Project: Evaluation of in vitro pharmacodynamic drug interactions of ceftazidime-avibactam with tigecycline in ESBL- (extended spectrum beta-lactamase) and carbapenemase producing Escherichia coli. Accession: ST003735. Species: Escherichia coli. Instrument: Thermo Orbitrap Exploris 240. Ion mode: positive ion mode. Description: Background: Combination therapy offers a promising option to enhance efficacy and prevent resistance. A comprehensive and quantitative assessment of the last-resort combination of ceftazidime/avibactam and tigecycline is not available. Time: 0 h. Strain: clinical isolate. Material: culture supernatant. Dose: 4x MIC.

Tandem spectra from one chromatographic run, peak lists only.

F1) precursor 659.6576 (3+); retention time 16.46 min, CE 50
228.411,100|228.438,31|306.752,25|433.064,25|789.252,25
814.675,23|911.454,39|911.957,51|1529.066,28

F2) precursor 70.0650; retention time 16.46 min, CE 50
43.054,1|70.065,100

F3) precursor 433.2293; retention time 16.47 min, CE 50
55.686,13|61.614,14|70.065,20|84.081,35|115.365,13
228.410,100|368.509,13

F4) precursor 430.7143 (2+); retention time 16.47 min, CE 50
129.103,48|190.897,25|228.400,65|228.431,100|256.679,29
298.047,30|424.444,30|686.317,43

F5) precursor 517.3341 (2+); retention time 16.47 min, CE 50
156.188,20|228.418,100|320.798,22|503.319,22|629.758,19
694.981,25

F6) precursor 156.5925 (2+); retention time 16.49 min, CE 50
55.231,19|56.921,14|73.685,15|79.659,14|112.077,22
112.112,100|136.787,17|145.688,15|158.117,29|159.374,16
228.419,94|260.523,15

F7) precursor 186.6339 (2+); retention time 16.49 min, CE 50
54.405,9|70.065,100|77.200,10|79.057,9|84.081,38
228.417,82|318.916,9

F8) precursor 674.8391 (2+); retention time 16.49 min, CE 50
216.806,15|228.358,20|228.417,100|228.443,16|228.485,17
239.698,15|471.546,19|515.013,19|538.974,19|674.843,27

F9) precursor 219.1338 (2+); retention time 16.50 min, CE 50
56.049,29|60.044,59|64.364,9|72.081,38|74.060,100
84.081,34|86.096,61|112.477,10|132.102,16|137.552,9
159.221,12|173.128,13|228.417,57|437.796,10

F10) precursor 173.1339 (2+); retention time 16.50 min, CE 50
56.049,11|60.056,13|60.081,20|70.065,60|84.081,79
124.878,9|196.908,10|228.407,100|228.439,28

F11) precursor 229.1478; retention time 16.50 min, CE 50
70.065,100|84.081,3|86.096,2

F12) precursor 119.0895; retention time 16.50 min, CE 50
41.828,25|42.268,24|49.167,22|61.450,26|73.006,28
73.084,100|87.284,23|108.855,28

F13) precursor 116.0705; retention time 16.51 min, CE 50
70.065,100|116.071,23

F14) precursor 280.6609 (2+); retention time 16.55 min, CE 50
70.065,22|84.081,100|91.611,16|94.471,17|94.666,16
109.180,18|119.408,16|213.236,19|228.412,77

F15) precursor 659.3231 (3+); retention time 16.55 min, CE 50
201.826,14|228.410,100|228.440,29|276.324,12|328.513,14
405.217,15|911.445,24|911.946,39|1033.239,15|1069.690,14
1608.520,17

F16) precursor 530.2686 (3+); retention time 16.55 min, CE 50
228.417,100|316.354,13|376.000,14

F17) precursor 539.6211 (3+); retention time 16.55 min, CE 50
228.378,80|228.401,85|228.433,87|228.450,100|769.227,49
996.411,48|1151.851,52

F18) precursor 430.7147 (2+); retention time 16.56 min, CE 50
90.150,17|95.061,20|103.588,16|107.242,17|118.987,16
147.112,21|174.251,21|205.576,16|227.358,16|228.407,100

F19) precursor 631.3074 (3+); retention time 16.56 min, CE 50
202.100,19|228.407,100|260.811,16|470.604,23|1562.935,20

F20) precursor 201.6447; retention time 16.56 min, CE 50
69.930,34|70.065,48|84.081,100|126.002,44|199.059,34

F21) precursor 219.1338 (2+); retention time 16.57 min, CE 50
56.049,25|58.654,12|59.650,13|60.044,72|72.081,61
74.060,100|84.081,54|86.096,73|132.103,19|139.249,12
173.128,20|228.405,23|228.435,22|277.486,13

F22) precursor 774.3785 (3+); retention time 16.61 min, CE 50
178.762,9|181.987,11|228.427,100|453.572,11|744.034,12
753.055,15|1044.306,11

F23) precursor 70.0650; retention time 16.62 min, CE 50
43.054,1|70.065,100

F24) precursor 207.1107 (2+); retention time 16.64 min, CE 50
56.049,12|60.181,7|61.894,6|84.044,42|84.081,33
102.055,14|110.071,100|130.050,12|176.120,8|200.901,7
228.403,15

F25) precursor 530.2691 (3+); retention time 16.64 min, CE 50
183.436,6|228.407,100|228.439,24|264.815,6|316.719,6
399.862,6|619.265,7|920.384,7|1244.484,7

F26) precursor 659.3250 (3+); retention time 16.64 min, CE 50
197.857,12|228.417,100|448.577,13|911.456,16|911.942,31
1592.809,16|1713.042,15

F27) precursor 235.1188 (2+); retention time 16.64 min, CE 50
70.065,46|90.553,18|91.489,16|110.071,100|228.417,86
235.120,82|266.391,19

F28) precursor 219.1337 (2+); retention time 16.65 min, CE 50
53.613,11|56.049,11|60.044,56|72.081,43|74.060,100
84.081,13|86.096,61|118.087,13|132.102,22|135.734,11
196.918,11|226.447,12|228.400,22|228.431,29

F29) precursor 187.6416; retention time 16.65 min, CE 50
70.065,100|84.081,93|89.926,30|160.963,36

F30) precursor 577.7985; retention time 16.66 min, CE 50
70.065,100|84.081,72|86.061,51|484.302,54
